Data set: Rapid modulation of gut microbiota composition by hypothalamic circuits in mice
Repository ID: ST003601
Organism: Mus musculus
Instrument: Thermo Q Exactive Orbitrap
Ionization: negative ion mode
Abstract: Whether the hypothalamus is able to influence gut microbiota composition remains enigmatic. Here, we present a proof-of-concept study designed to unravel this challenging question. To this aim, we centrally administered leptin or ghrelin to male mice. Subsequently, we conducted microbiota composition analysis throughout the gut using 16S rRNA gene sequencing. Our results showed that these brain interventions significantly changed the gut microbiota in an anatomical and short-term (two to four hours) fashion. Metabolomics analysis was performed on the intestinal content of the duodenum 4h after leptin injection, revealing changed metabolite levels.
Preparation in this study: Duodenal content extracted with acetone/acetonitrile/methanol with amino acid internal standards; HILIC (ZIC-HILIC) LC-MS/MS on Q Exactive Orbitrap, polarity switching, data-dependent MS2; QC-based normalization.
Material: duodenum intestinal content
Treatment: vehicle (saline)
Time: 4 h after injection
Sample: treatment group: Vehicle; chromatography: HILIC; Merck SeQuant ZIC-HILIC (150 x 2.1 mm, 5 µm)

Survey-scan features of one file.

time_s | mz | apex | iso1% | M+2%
212 | 723.4987 | 9.9e4 | - | -
212 | 529.2836 | 8.9e4 | - | -
212 | 80.9655 | 7.4e4 | - | -
212 | 425.1818 | 6.6e4 | - | -
212 | 138.0209 | 5.7e4 | - | -
212 | 162.0407 | 4.7e4 | - | -
212 | 91.0147 | 3.4e4 | - | -
212 | 311.1685 | 2.7e4 | - | -
215 | 226.9969 | 7.1e5 | 6 | -
215 | 131.0362 | 3.9e5 | - | -
215 | 196.0081 | 3.2e5 | - | -
215 | 113.0258 | 2.0e5 | - | -
215 | 135.0326 | 1.8e5 | - | -
215 | 241.0125 | 1.8e5 | - | -
215 | 71.0139 | 1.7e5 | - | -
215 | 83.0255 | 1.3e5 | - | -
215 | 167.0394 | 1.2e5 | - | -
215 | 406.1546 | 1.1e5 | - | -
215 | 263.0381 | 1.1e5 | - | -
215 | 648.3445 | 8.9e4 | - | -
215 | 101.0255 | 7.5e4 | - | -
215 | 247.0630 | 7.3e4 | - | -
215 | 133.0518 | 6.0e4 | - | -
215 | 106.0058 | 5.7e4 | - | -
215 | 183.0501 | 5.5e4 | - | -
215 | 157.0517 | 4.9e4 | - | -
215 | 188.9505 | 4.4e4 | - | -
215 | 160.0626 | 4.1e4 | - | -
215 | 129.0325 | 3.8e4 | - | -
215 | 163.0623 | 3.5e4 | - | -
215 | 69.0095 | 3.5e4 | - | -
218 | 182.9824 | 4.1e5 | - | -
218 | 351.0693 | 3.0e5 | - | -
218 | 296.0809 | 2.1e5 | - | -
218 | 228.9852 | 1.9e5 | - | -
218 | 690.3202 | 1.5e5 | - | -
218 | 164.9872 | 1.4e5 | - | -
218 | 697.4830 | 7.8e4 | 54 | -
218 | 218.9976 | 6.9e4 | - | -
218 | 336.1124 | 6.9e4 | - | -
218 | 126.0210 | 5.9e4 | - | -
218 | 166.0518 | 5.7e4 | - | -
218 | 114.0209 | 5.5e4 | - | -
218 | 259.0222 | 5.3e4 | - | -
218 | 380.1753 | 4.8e4 | - | -
218 | 90.9936 | 4.6e4 | - | -
218 | 136.0528 | 4.2e4 | - | -
218 | 73.9707 | 4.0e4 | - | -
218 | 148.0341 | 3.8e4 | - | -
218 | 327.2329 | 3.5e4 | - | -
218 | 138.0572 | 2.8e4 | - | -
221 | 148.0251 | 2.7e5 | - | -
221 | 136.8644 | 2.6e5 | - | -
221 | 88.0411 | 2.3e5 | - | -
221 | 330.0242 | 2.3e5 | - | -
221 | 192.0344 | 1.3e5 | - | -
221 | 302.1357 | 1.0e5 | - | -
221 | 110.0009 | 6.1e4 | - | -
221 | 138.8614 | 4.9e4 | - | -
221 | 187.0732 | 3.2e4 | - | -
221 | 392.1413 | 3.0e4 | - | -
225 | 134.8664 | 5.9e5 | - | -
225 | 150.0363 | 5.7e5 | - | -
225 | 232.0652 | 4.0e5 | - | -
225 | 91.0005 | 2.3e5 | - | -
225 | 217.0834 | 1.2e5 | - | -
225 | 248.0777 | 1.2e5 | - | -
225 | 803.3954 | 7.6e4 | - | -
225 | 246.0982 | 7.4e4 | - | -
225 | 167.0030 | 7.1e4 | - | -
225 | 90.9976 | 6.8e4 | - | -
225 | 152.0321 | 4.1e4 | - | -
225 | 137.0005 | 4.1e4 | - | -
225 | 325.2387 | 3.5e4 | - | -
225 | 187.0986 | 3.1e4 | - | -
228 | 254.0154 | 7.2e5 | 5 | -
228 | 304.0973 | 2.1e5 | - | -
228 | 367.0932 | 1.7e5 | - | -
228 | 245.9841 | 1.3e5 | - | -
228 | 335.1353 | 1.3e5 | - | -
228 | 268.0306 | 1.0e5 | - | -
228 | 280.0780 | 9.7e4 | - | -
228 | 398.1308 | 9.6e4 | - | -
228 | 176.0033 | 8.4e4 | - | -
228 | 492.2268 | 6.4e4 | - | -
228 | 236.0052 | 6.2e4 | - | -
228 | 63.9926 | 6.1e4 | - | -
228 | 126.9303 | 6.0e4 | - | -
228 | 286.0415 | 5.7e4 | - | -
228 | 517.2833 | 4.6e4 | - | -
228 | 140.0366 | 4.1e4 | - | -
228 | 107.9951 | 3.5e4 | - | -
228 | 136.0164 | 3.4e4 | - | -
228 | 133.9966 | 3.2e4 | - | -
228 | 121.0308 | 2.7e4 | - | -
228 | 123.0213 | 2.6e4 | - | -
231 | 147.0310 | 7.4e5 | - | -
231 | 378.1595 | 6.3e5 | 17 | -
231 | 403.1610 | 2.2e5 | - | -
231 | 699.4995 | 1.6e5 | 41 | -
231 | 444.2095 | 1.3e5 | - | -
231 | 291.0181 | 9.6e4 | - | -
231 | 400.1838 | 9.5e4 | - | -
231 | 333.0288 | 6.3e4 | - | -
231 | 325.0389 | 5.5e4 | - | -
231 | 142.0521 | 5.1e4 | - | -
231 | 137.0369 | 5.0e4 | - | -
231 | 209.0134 | 4.5e4 | - | -
231 | 195.0342 | 3.2e4 | - | -
231 | 84.9437 | 3.1e4 | - | -
234 | 671.4658 | 2.5e5 | 40 | -
234 | 647.3452 | 1.0e5 | - | -
234 | 194.0501 | 9.0e4 | - | -
234 | 373.1508 | 8.4e4 | - | -
234 | 392.1755 | 6.2e4 | - | -
234 | 191.0203 | 4.3e4 | - | -
234 | 160.8430 | 3.4e4 | - | -
234 | 141.0319 | 3.1e4 | - | -
238 | 514.2842 | 5.7e5 | - | -
238 | 498.2594 | 4.0e5 | - | -
238 | 502.2904 | 1.5e5 | - | -
238 | 393.0650 | 1.2e5 | - | -
238 | 181.0726 | 8.2e4 | - | -
238 | 546.2567 | 6.1e4 | - | -
238 | 138.0320 | 5.9e4 | - | -
238 | 277.5074 | 5.4e4 | - | -
238 | 151.9999 | 4.8e4 | - | -
238 | 237.0442 | 4.2e4 | - | -
238 | 91.0171 | 3.9e4 | - | -
238 | 149.9894 | 3.8e4 | - | -
238 | 162.8403 | 3.8e4 | - | -
238 | 153.0316 | 3.2e4 | - | -
238 | 137.0256 | 3.2e4 | - | -
241 | 498.3390 | 2.4e5 | - | -
241 | 543.2785 | 1.5e5 | - | -
241 | 150.9927 | 7.2e4 | - | -
241 | 497.9880 | 5.4e4 | - | -
241 | 239.0053 | 3.6e4 | - | -
244 | 498.3199 | 5.0e5 | - | -
244 | 499.3085 | 4.5e5 | - | -
244 | 91.9906 | 1.5e5 | - | -
244 | 349.1506 | 6.4e4 | - | -
244 | 91.0194 | 3.4e4 | - | -
244 | 90.9857 | 2.7e4 | - | -
247 | 258.9915 | 3.7e5 | - | -
247 | 124.5756 | 2.9e5 | - | -
247 | 507.2221 | 1.6e5 | - | -
247 | 389.1454 | 9.6e4 | - | -
247 | 306.1016 | 9.3e4 | - | -
247 | 124.8263 | 7.7e4 | - | -
247 | 498.5844 | 6.7e4 | - | -
247 | 161.0113 | 3.4e4 | - | -
247 | 313.0863 | 3.0e4 | - | -
247 | 122.0261 | 2.5e4 | - | -
251 | 91.0020 | 6.8e5 | - | -
251 | 194.9976 | 4.6e5 | - | -
251 | 80.9655 | 4.8e4 | - | -
254 | 498.3495 | 1.4e5 | - | -
254 | 209.0673 | 1.3e5 | - | -
254 | 373.1733 | 1.3e5 | - | -
254 | 872.4734 | 9.3e4 | - | -
254 | 145.0155 | 4.0e4 | - | -
254 | 313.2386 | 3.4e4 | - | -
254 | 70.9485 | 3.0e4 | - | -
254 | 179.0361 | 3.0e4 | - | -
257 | 68.9955 | 7.3e5 | - | -
257 | 485.2218 | 6.6e4 | - | -
257 | 780.4316 | 3.9e4 | - | -
257 | 173.0575 | 3.8e4 | - | -
260 | 484.2735 | 2.8e5 | 29 | -
260 | 217.0834 | 2.0e5 | - | -
260 | 91.9915 | 1.1e5 | - | -
260 | 329.0306 | 8.3e4 | - | -
260 | 322.1331 | 8.2e4 | - | -
260 | 79.9550 | 4.5e4 | - | -
264 | 512.3083 | 4.4e5 | 30 | -
264 | 512.3003 | 4.2e5 | - | -
264 | 329.1031 | 2.9e5 | - | -
264 | 512.3198 | 1.8e5 | - | -
264 | 226.0032 | 1.7e5 | - | -
264 | 394.1543 | 1.6e5 | - | -
264 | 218.0672 | 4.5e4 | - | -
264 | 271.9031 | 3.5e4 | - | -
267 | 128.0705 | 2.2e5 | - | -
267 | 103.0047 | 2.2e5 | - | -
267 | 158.0469 | 1.8e5 | - | -
267 | 334.0966 | 9.9e4 | - | -
267 | 128.3212 | 6.0e4 | - | -
267 | 377.1462 | 5.1e4 | - | -
270 | 212.0028 | 6.0e5 | - | -
270 | 163.0082 | 2.8e5 | - | -
270 | 527.2678 | 1.0e5 | - | -
270 | 478.2115 | 7.5e4 | - | -
273 | 556.3325 | 5.8e5 | 24 | -
273 | 528.2627 | 1.8e5 | 42 | -
273 | 545.2777 | 5.5e4 | - | -
276 | 171.0089 | 5.0e5 | - | -
276 | 279.9953 | 4.8e5 | - | -
276 | 135.0379 | 4.1e5 | - | -
276 | 182.9817 | 3.9e5 | - | -
276 | 135.0368 | 2.7e5 | - | -
276 | 173.0059 | 1.7e5 | - | -
276 | 771.5215 | 1.5e5 | - | -
276 | 392.1388 | 1.3e5 | - | -
276 | 376.1441 | 1.2e5 | - | -
276 | 156.0314 | 1.2e5 | - | -
276 | 378.1597 | 9.7e4 | - | -
276 | 270.1456 | 9.7e4 | - | -
276 | 511.2554 | 9.6e4 | - | -
276 | 251.0596 | 9.4e4 | - | -
276 | 135.0750 | 8.3e4 | - | -
276 | 769.5046 | 8.2e4 | - | -
276 | 401.1459 | 7.8e4 | - | -
276 | 165.0778 | 6.3e4 | - | -
276 | 92.0107 | 5.8e4 | - | -
276 | 79.9567 | 4.9e4 | - | -
276 | 487.2369 | 4.8e4 | - | -
276 | 211.0827 | 4.3e4 | - | -
276 | 375.2754 | 4.3e4 | - | -
276 | 187.0985 | 4.1e4 | - | -
276 | 90.9898 | 3.7e4 | - | -
280 | 132.9930 | 8.1e5 | - | -
280 | 773.5369 | 6.6e5 | 48 | -
280 | 775.5516 | 3.4e5 | 40 | -
280 | 226.0361 | 1.7e5 | - | -
280 | 288.1198 | 1.6e5 | - | -
280 | 439.1605 | 1.1e5 | - | -
280 | 191.0026 | 9.0e4 | - | -
280 | 290.0815 | 8.5e4 | - | -
280 | 338.0424 | 8.4e4 | - | -
280 | 533.1657 | 8.2e4 | - | -
280 | 122.0009 | 5.7e4 | - | -
280 | 385.2096 | 5.5e4 | - | -
280 | 172.0988 | 5.3e4 | - | -
280 | 371.1937 | 4.0e4 | - | -
280 | 91.0132 | 3.7e4 | - | -
280 | 547.2930 | 3.1e4 | - | -
283 | 91.0014 | 5.6e5 | - | -
283 | 131.0361 | 5.4e5 | - | -
283 | 83.0255 | 2.3e5 | - | -
283 | 113.0257 | 1.9e5 | - | -
283 | 148.0251 | 1.3e5 | - | -
283 | 276.9887 | 1.3e5 | - | -
283 | 85.0300 | 1.0e5 | - | -
283 | 183.0050 | 9.5e4 | - | -
283 | 278.9858 | 7.6e4 | - | -
283 | 116.9085 | 7.3e4 | - | -
283 | 351.1315 | 5.1e4 | - | -
283 | 186.0781 | 5.0e4 | - | -
283 | 422.1530 | 4.9e4 | - | -
283 | 137.0255 | 4.8e4 | - | -
283 | 241.0471 | 4.4e4 | - | -
283 | 125.0369 | 3.9e4 | - | -
283 | 83.0603 | 3.9e4 | - | -
286 | 134.0485 | 6.1e5 | 7 | 7
286 | 66.0097 | 4.2e5 | - | -
286 | 150.0363 | 2.8e5 | - | -
286 | 239.0776 | 2.7e5 | - | -
286 | 71.0139 | 2.6e5 | - | -
286 | 296.0810 | 2.4e5 | - | -
286 | 182.0467 | 2.3e5 | - | -
286 | 96.0099 | 1.9e5 | - | -
286 | 130.9312 | 1.7e5 | - | -
286 | 263.0382 | 1.6e5 | - | -
286 | 166.0519 | 9.1e4 | - | -
286 | 127.0162 | 8.1e4 | - | -
286 | 240.0646 | 7.0e4 | - | -
286 | 145.0631 | 5.1e4 | - | -
286 | 204.0885 | 5.0e4 | - | -
286 | 137.0004 | 4.9e4 | - | -
286 | 157.0517 | 4.8e4 | - | -
286 | 132.0316 | 3.2e4 | - | -
286 | 403.1976 | 3.2e4 | - | -
286 | 136.9926 | 3.2e4 | - | -
286 | 178.0268 | 2.7e4 | - | -
289 | 291.0834 | 4.3e5 | 19 | -
289 | 337.0389 | 4.3e5 | - | -
289 | 169.0517 | 4.2e5 | 7 | -
289 | 180.9822 | 4.1e5 | - | -
289 | 154.9998 | 3.6e5 | 15 | -
289 | 163.0623 | 3.3e5 | - | -
289 | 236.0602 | 3.1e5 | - | -
289 | 281.0545 | 2.9e5 | - | -
289 | 250.0681 | 2.4e5 | - | -
289 | 228.9826 | 1.9e5 | - | -
289 | 245.0780 | 1.8e5 | - | -
289 | 283.0783 | 1.6e5 | - | -
289 | 417.1992 | 1.2e5 | - | -
289 | 166.0156 | 1.2e5 | - | -
289 | 96.9610 | 1.0e5 | - | -
289 | 144.9931 | 1.0e5 | - | -
289 | 199.0384 | 9.8e4 | - | -
289 | 266.0880 | 9.5e4 | - | -
289 | 126.0210 | 9.5e4 | - | -
289 | 134.8959 | 9.0e4 | - | -
289 | 84.0096 | 8.6e4 | - | -
289 | 145.0518 | 8.4e4 | - | -
289 | 265.0831 | 8.2e4 | - | -
289 | 72.9933 | 7.9e4 | - | -
289 | 499.2731 | 7.8e4 | - | -
289 | 347.1352 | 6.8e4 | - | -
289 | 205.0722 | 6.7e4 | - | -
289 | 243.0092 | 6.5e4 | - | -
289 | 125.0006 | 6.3e4 | - | -
289 | 126.9063 | 5.2e4 | - | -
289 | 251.0410 | 4.9e4 | - | -
289 | 721.5048 | 4.8e4 | - | -
289 | 63.9926 | 4.7e4 | - | -
289 | 92.9755 | 4.6e4 | - | -
289 | 109.0420 | 3.8e4 | - | -
289 | 140.9874 | 3.6e4 | - | -
289 | 188.0108 | 3.2e4 | - | -
293 | 134.8662 | 7.6e5 | - | -
293 | 119.0363 | 6.3e5 | 6 | 8
293 | 175.0258 | 5.7e5 | 7 | -
293 | 259.0223 | 3.6e5 | - | -
293 | 350.1281 | 3.3e5 | - | -
293 | 99.0097 | 3.2e5 | - | -
293 | 136.8644 | 3.1e5 | - | -
293 | 231.9319 | 2.8e5 | - | -
293 | 186.0417 | 2.6e5 | - | -
293 | 142.9998 | 2.4e5 | - | -
293 | 256.0593 | 2.4e5 | - | -
293 | 241.0125 | 2.1e5 | - | -
293 | 111.0101 | 1.7e5 | - | -
293 | 161.0466 | 1.6e5 | - | -
293 | 286.0413 | 1.6e5 | - | -
293 | 261.0192 | 1.5e5 | - | -
293 | 93.0101 | 1.3e5 | - | -
293 | 198.0417 | 1.2e5 | - | -
293 | 188.0571 | 1.2e5 | - | -
293 | 113.0006 | 1.2e5 | - | -
293 | 223.0499 | 1.1e5 | - | -
293 | 410.1681 | 1.1e5 | - | -
293 | 101.0255 | 1.1e5 | - | -
293 | 380.1752 | 9.1e4 | - | -
293 | 308.0812 | 8.9e4 | - | -
293 | 100.0049 | 8.9e4 | - | -
293 | 189.0415 | 8.9e4 | - | -
293 | 501.2307 | 8.6e4 | - | -
293 | 674.3555 | 8.5e4 | - | -
293 | 258.0559 | 7.8e4 | - | -
293 | 387.1297 | 7.8e4 | - | -
293 | 453.1757 | 7.1e4 | - | -
293 | 238.0207 | 6.8e4 | - | -
293 | 212.9995 | 6.7e4 | - | -
293 | 172.0275 | 6.6e4 | - | -
293 | 265.1477 | 6.3e4 | - | -
293 | 233.0670 | 6.1e4 | - | -
293 | 138.8614 | 5.9e4 | - | -
293 | 73.9708 | 5.8e4 | - | -
293 | 528.2993 | 5.6e4 | - | -
293 | 160.8981 | 4.8e4 | - | -
293 | 115.9220 | 4.7e4 | - | -
293 | 84.9436 | 4.5e4 | - | -
293 | 163.0161 | 3.3e4 | - | -
293 | 154.0156 | 3.2e4 | - | -
293 | 274.0237 | 3.0e4 | - | -
293 | 201.0354 | 2.6e4 | - | -
296 | 129.0207 | 5.5e5 | - | -
296 | 131.0362 | 4.4e5 | - | -
296 | 133.0155 | 4.2e5 | - | -
296 | 207.0517 | 4.2e5 | - | -
296 | 182.9980 | 3.3e5 | - | -
296 | 237.0255 | 2.8e5 | - | -
296 | 440.1695 | 2.6e5 | - | -
296 | 392.1751 | 2.6e5 | - | -
296 | 122.9771 | 2.1e5 | - | -
296 | 219.0149 | 2.0e5 | - | -
296 | 467.1888 | 1.9e5 | - | -
296 | 211.0021 | 1.9e5 | - | -
296 | 191.0204 | 1.8e5 | - | -
296 | 411.1084 | 1.6e5 | - | -
296 | 183.0051 | 1.6e5 | - | -
296 | 329.1032 | 1.6e5 | - | -
296 | 530.2787 | 1.4e5 | - | -
296 | 208.9864 | 1.3e5 | - | -
296 | 245.1144 | 1.1e5 | - | -
296 | 139.0049 | 1.1e5 | - | -
296 | 243.9923 | 1.1e5 | - | -
296 | 359.1577 | 1.0e5 | - | -
296 | 124.0165 | 9.7e4 | - | -
296 | 507.2230 | 9.0e4 | - | -
296 | 268.0307 | 8.8e4 | - | -
296 | 159.0313 | 8.7e4 | - | -
296 | 192.0346 | 8.5e4 | - | -
296 | 174.0135 | 8.4e4 | - | -
296 | 392.1204 | 8.3e4 | - | -
296 | 118.9054 | 8.2e4 | - | -
296 | 363.1302 | 7.9e4 | - | -
296 | 138.0210 | 7.6e4 | - | -
296 | 395.1342 | 7.5e4 | - | -
296 | 162.8404 | 7.5e4 | - | -
296 | 82.9465 | 7.4e4 | - | -
296 | 255.0724 | 7.4e4 | - | -
296 | 112.9912 | 7.3e4 | - | -
296 | 305.0126 | 7.0e4 | - | -
296 | 159.0675 | 6.8e4 | - | -
296 | 211.0291 | 6.7e4 | - | -
296 | 138.9720 | 6.6e4 | - | -
